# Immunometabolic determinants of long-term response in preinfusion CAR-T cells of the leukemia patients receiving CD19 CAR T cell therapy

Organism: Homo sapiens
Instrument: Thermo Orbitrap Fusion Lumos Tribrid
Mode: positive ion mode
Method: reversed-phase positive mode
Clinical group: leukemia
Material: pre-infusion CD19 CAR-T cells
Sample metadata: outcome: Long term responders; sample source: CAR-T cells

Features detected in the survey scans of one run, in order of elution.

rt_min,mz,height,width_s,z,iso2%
2.06,113.0345,8.9e5,5,-,-
2.06,131.0307,7.5e5,4,-,-
2.06,355.0961,1.8e5,7,-,-
2.06,371.0656,1.7e5,12,-,-
2.07,125.0363,6.4e5,8,-,-
2.07,145.0680,5.9e5,157,-,-
2.07,545.0076,1.6e5,6,-,-
2.08,160.0319,5.6e5,6,-,-
2.08,151.0540,4.6e5,6,-,-
2.08,281.0119,3.5e5,9,-,-
2.08,114.0264,2.5e5,6,-,-
2.08,150.0479,2.0e5,8,-,-
2.08,415.0802,1.6e5,6,-,-
2.09,446.0230,1.4e6,5,-,-
2.09,197.0594,1.2e6,6,-,-
2.09,141.0151,1.1e6,6,1,-
2.09,295.9765,1.0e6,9,-,-
2.09,417.0695,8.4e5,5,1,-
2.09,241.0235,6.1e5,11,-,-
2.09,140.0088,5.1e5,6,1,-
2.09,130.0245,4.3e5,7,-,-
2.09,437.0281,3.9e5,6,-,-
2.09,113.0202,3.6e5,5,-,-
2.09,178.2832,3.2e5,7,-,-
2.09,133.0433,3.0e5,5,-,-
2.09,267.0230,2.7e5,7,-,-
2.09,292.0053,2.5e5,8,-,-
2.09,205.9809,2.4e5,8,-,-
2.09,265.0343,2.4e5,5,-,-
2.09,112.0139,2.1e5,5,-,-
2.09,216.0328,2.1e5,6,-,-
2.09,424.0154,2.0e5,5,-,-
2.09,309.9924,1.8e5,6,-,-
2.09,469.0125,1.8e5,5,-,-
2.10,179.0489,1.1e6,6,1,-
2.10,132.0370,1.0e6,5,-,-
2.10,131.0308,9.7e5,4,-,-
2.10,447.0301,8.8e5,5,1,15
2.10,415.0935,7.9e5,4,1,-
2.10,402.0331,6.3e5,5,1,-
2.10,431.0586,6.0e5,5,-,-
2.10,218.0351,4.3e5,6,-,-
2.10,224.0683,2.8e5,3,-,-
2.10,627.1103,2.7e5,4,-,-
2.10,529.0350,2.6e5,6,-,-
2.10,303.9580,2.6e5,11,-,-
2.10,223.9916,1.9e5,8,-,-
2.11,215.0162,7.8e5,7,-,-
2.11,126.0549,5.8e5,15,-,-
2.11,296.9841,4.4e5,5,-,-
2.11,210.0609,3.5e5,8,-,-
2.11,235.0154,3.2e5,6,-,-
2.11,129.0182,2.7e5,7,-,-
2.11,441.9979,1.6e5,6,-,-
2.12,213.0797,1.9e5,6,-,-
2.12,355.0441,1.7e5,5,-,-
2.13,113.0345,8.1e5,4,-,-
2.14,126.1364,8.2e5,5,-,-
2.14,130.0498,7.3e5,11,-,-
2.15,123.1168,3.4e5,62,-,-
2.17,137.0708,1.9e5,22,-,-
2.17,138.1358,1.7e5,139,-,-
2.18,116.1069,2.0e5,181,-,-
2.19,113.0345,8.4e5,4,-,-
2.19,115.0865,5.3e5,53,-,-
2.19,138.0661,1.9e5,26,-,-
2.20,137.1324,1.2e6,7,-,-
2.20,111.0552,4.4e5,188,-,-
2.20,357.0480,2.1e5,180,-,-
2.20,129.0544,1.9e5,3,-,-
2.22,268.1041,2.1e5,41,-,-
2.23,126.1364,6.9e5,4,-,-
2.24,135.9453,8.9e5,20,-,-
2.24,131.0524,5.5e5,4,-,-
2.25,178.2843,3.2e5,14,-,-
2.29,137.1324,1.2e6,9,-,-
2.29,446.1206,8.9e5,182,-,-
2.29,126.1364,7.0e5,5,-,-
2.29,125.0363,6.3e5,7,-,-
2.29,131.0523,4.0e5,8,-,-
2.29,224.0682,2.9e5,5,-,-
2.29,140.0705,1.8e5,10,-,-
2.29,179.1068,1.6e5,66,-,-
2.30,124.0393,8.1e5,40,-,-
2.30,129.0544,2.2e5,6,-,-
2.31,129.0658,6.2e5,8,-,-
2.32,135.9453,1.0e6,5,-,-
2.32,116.9661,7.8e5,18,-,-
2.33,143.9969,1.9e5,65,-,-
2.34,115.0501,4.6e5,14,-,-
2.36,118.9426,8.3e5,20,-,-
2.36,178.2855,2.6e5,9,-,-
2.37,113.0345,8.4e5,10,-,-
2.37,113.1072,7.2e5,16,-,-
2.39,188.0920,1.9e5,9,-,-
2.40,137.1324,1.3e6,8,-,-
2.40,139.0501,5.6e5,9,-,-
2.40,121.0396,3.0e5,9,-,-
2.40,226.0600,2.0e5,14,-,-
2.41,135.9453,1.0e6,5,-,-
